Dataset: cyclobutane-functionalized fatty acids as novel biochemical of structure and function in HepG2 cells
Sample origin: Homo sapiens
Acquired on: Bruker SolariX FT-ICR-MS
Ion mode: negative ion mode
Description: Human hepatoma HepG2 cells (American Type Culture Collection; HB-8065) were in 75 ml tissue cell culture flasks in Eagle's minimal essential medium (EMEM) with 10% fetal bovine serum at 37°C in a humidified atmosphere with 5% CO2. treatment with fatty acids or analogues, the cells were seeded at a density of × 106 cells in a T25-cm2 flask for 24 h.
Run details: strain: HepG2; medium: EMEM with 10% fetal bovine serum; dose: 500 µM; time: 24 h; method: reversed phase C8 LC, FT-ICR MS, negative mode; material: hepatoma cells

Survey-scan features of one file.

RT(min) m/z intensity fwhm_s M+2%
25.92 828.544 1.9e5 85 -
25.95 978.644 6.3e5 9 19
25.95 852.554 4.9e5 77 -
25.95 839.542 3.0e5 18 -
25.95 1004.658 3.0e5 13 -
25.96 673.468 1.5e5 16 -
25.98 637.493 4.0e5 11 -
25.99 663.508 3.7e5 18 -
25.99 941.585 2.3e5 9 -
26.01 838.539 5.2e5 17 -
26.02 826.539 1.1e6 73 -
26.02 702.493 3.5e5 13 -
26.04 882.599 8.7e5 182 -
26.05 613.494 1.5e5 14 -
26.07 816.601 1.5e5 9 -
26.08 1068.652 4.6e5 9 32
26.08 859.508 1.6e5 9 -
26.08 790.478 1.5e5 9 -
26.10 255.523 5.1e5 8 -
26.10 639.508 4.8e5 13 20
26.10 729.511 3.4e5 13 -
26.12 790.520 8.9e6 14 12
26.12 752.344 9.4e5 9 -
26.12 263.524 4.9e5 10 -
26.12 1532.000 4.6e5 11 -
26.12 962.650 2.7e5 9 -
26.12 858.504 2.3e5 21 -
26.12 1582.003 2.0e5 8 -
26.12 812.545 1.4e5 48 -
26.14 609.547 3.3e5 11 -
26.14 1522.014 1.8e5 27 -
26.15 1558.008 5.4e5 11 58
26.17 728.508 8.0e5 14 -
26.17 741.527 2.4e5 9 -
26.18 980.660 1.9e5 8 -
26.21 787.514 5.0e5 20 -
26.26 713.498 1.5e5 15 -
26.26 725.497 1.4e5 16 -
26.27 1018.671 1.7e5 7 -
26.29 1548.028 1.6e5 16 -
26.30 715.496 6.0e5 15 -
26.30 1470.045 3.4e5 17 -
26.32 1497.000 2.2e5 13 -
26.32 699.482 1.7e5 14 -
26.32 1553.062 1.4e5 8 -
26.33 1279.778 1.7e5 7 -
26.33 1549.033 1.6e5 17 -
26.35 1534.016 1.6e6 13 52
26.35 834.505 5.1e5 18 -
26.35 383.278 3.5e5 18 -
26.35 383.265 2.2e5 14 -
26.35 1561.020 1.8e5 20 -
26.35 153.316 1.5e5 16 -
26.36 766.521 2.5e7 19 13
26.36 255.523 1.5e6 13 -
26.36 714.493 1.3e6 14 -
26.36 1495.995 2.4e5 9 -
26.36 1498.007 1.5e5 17 -
26.36 829.514 1.5e5 22 -
26.38 1507.997 5.5e5 24 89
26.38 1469.042 3.5e5 20 -
26.38 689.522 2.5e5 17 -
26.38 1481.984 2.4e5 25 -
26.38 1471.047 2.3e5 14 -
26.39 741.527 2.3e5 16 -
26.39 1581.006 1.7e5 14 -
26.42 835.509 2.6e5 22 -
26.42 1413.033 1.7e5 15 -
26.45 691.538 1.1e6 17 14
26.45 246.850 4.4e5 25 -
26.45 740.481 2.7e5 10 -
26.45 740.534 2.4e5 32 -
26.45 1387.016 1.7e5 13 -
26.47 816.534 4.9e5 13 -
26.50 247.522 3.7e5 6 -
26.50 641.524 2.0e5 17 -
26.50 808.491 1.7e5 52 -
26.53 665.523 1.3e6 10 14
26.53 1194.729 5.2e5 9 27
26.53 1483.998 3.5e5 22 -
26.53 1458.995 1.5e5 11 -
26.56 1032.687 1.7e6 8 24
26.56 1168.715 2.4e5 7 -
26.57 747.549 3.1e6 130 -
26.57 638.561 4.6e5 10 -
26.57 249.198 1.7e5 112 -
26.59 664.575 2.6e5 14 -
26.59 690.590 2.4e5 11 -
26.60 789.529 6.7e5 23 -
26.62 1006.673 1.2e6 9 25
26.62 716.492 6.6e5 9 -
26.62 1511.016 3.8e5 22 -
26.62 716.483 3.3e5 9 -
26.62 1445.040 2.3e5 17 -
26.62 742.475 2.0e5 13 -
26.62 639.564 1.8e5 11 -
26.62 784.492 1.7e5 22 -
26.62 690.494 1.6e5 16 -
26.62 827.084 1.6e5 153 -
26.62 1705.163 1.4e5 4 -
26.63 238.850 5.7e5 15 -
26.63 745.532 3.9e5 20 -
26.63 810.507 3.4e5 18 -
26.63 742.487 3.2e5 17 -
26.63 1433.986 2.7e5 15 -
26.63 371.278 2.6e5 19 -
26.63 742.567 2.0e5 17 -
26.63 665.579 1.8e5 10 -
26.63 358.270 1.4e5 15 -
26.65 716.508 9.5e6 15 11
26.65 1498.012 2.5e5 13 -
26.65 371.265 1.6e5 15 -
26.65 1419.029 1.4e5 14 -
26.66 742.523 1.8e7 18 12
26.66 751.511 7.0e5 15 41
26.66 801.528 2.8e5 101 -
26.66 1473.007 1.8e5 20 -
26.66 1532.021 1.5e5 13 -
26.68 792.535 1.8e6 29 15
26.68 788.526 1.2e6 29 -
26.68 247.522 1.1e6 18 -
26.68 1460.006 8.8e5 11 44
26.68 870.644 7.5e5 9 21
26.69 754.522 7.9e5 17 17
26.69 743.509 6.4e5 18 -
26.69 1446.043 2.4e5 15 -
26.71 1486.013 6.7e5 13 63
26.71 844.630 3.6e5 11 -
26.71 1472.003 2.3e5 19 -
26.71 811.510 2.0e5 28 -
26.71 743.491 1.4e5 15 -
26.71 781.539 1.4e5 29 -
26.72 748.552 1.4e6 112 -
26.72 780.374 1.0e6 9 -
26.72 1512.025 2.4e5 29 -
26.72 747.532 2.4e5 73 -
26.74 1016.693 3.1e5 8 -
26.74 790.534 2.1e5 20 -
26.75 807.576 1.9e5 12 -
26.78 990.679 6.9e5 10 29
26.81 637.577 5.7e5 7 -
26.83 854.650 2.1e5 9 -
26.84 717.552 7.2e6 13 12
26.84 239.198 4.3e5 13 -
26.84 678.591 3.0e5 7 -
26.84 1513.029 1.7e5 23 -
26.86 1415.047 3.4e5 11 59
26.86 734.541 1.8e5 13 -
26.87 1390.076 2.8e5 6 56
26.87 780.536 2.1e5 37 -
26.87 857.653 1.6e5 55 -
26.89 652.576 1.4e5 9 -
26.90 750.527 3.8e5 21 -
26.90 828.636 3.2e5 8 -
26.90 708.600 2.0e5 7 -
26.92 800.525 5.5e5 109 -
26.93 1020.688 6.1e5 10 36
26.93 818.550 1.9e5 38 -
26.93 769.559 1.7e5 9 -
26.95 774.511 1.6e6 123 -
26.95 719.573 2.3e5 11 -
26.96 699.482 1.6e5 43 -
26.98 693.553 1.8e5 22 -
26.98 1441.058 1.6e5 14 77
26.98 865.533 1.6e5 47 -
26.98 671.068 1.5e5 97 -
27.02 919.699 1.5e5 8 -
27.02 728.507 1.5e5 18 -
27.04 858.643 2.4e5 9 -
27.04 776.510 1.8e5 100 -
27.05 669.554 1.6e5 13 -
27.07 858.599 1.6e5 11 -
27.10 749.555 3.9e5 98 -
27.10 709.595 1.4e5 9 -
27.11 692.605 1.4e6 10 14
27.11 775.514 7.5e5 89 -
27.11 1004.694 2.2e5 10 -
27.11 815.546 1.4e5 5 -
27.17 794.551 8.3e5 17 -
27.17 256.195 5.8e5 10 -
27.19 1196.744 2.2e5 12 -
27.19 842.651 1.6e5 7 -
27.19 807.576 1.5e5 13 -
27.20 1034.703 8.7e5 9 29
27.20 666.591 6.1e5 11 -
27.20 776.483 2.0e5 24 -
27.20 1498.012 1.8e5 19 -
27.22 747.532 2.1e5 12 -
27.23 802.496 2.0e5 13 -
27.23 770.562 1.4e5 12 -
27.25 854.570 4.0e5 86 -
27.25 1540.053 3.9e5 12 -
27.26 808.404 9.7e5 10 -
27.26 756.538 3.2e5 20 -
27.26 770.525 1.4e5 16 -
27.28 768.574 2.2e5 17 -
27.31 256.195 7.0e5 12 -
27.31 730.523 4.9e5 21 18
27.31 757.541 2.1e5 16 -
27.32 872.659 4.4e5 9 -
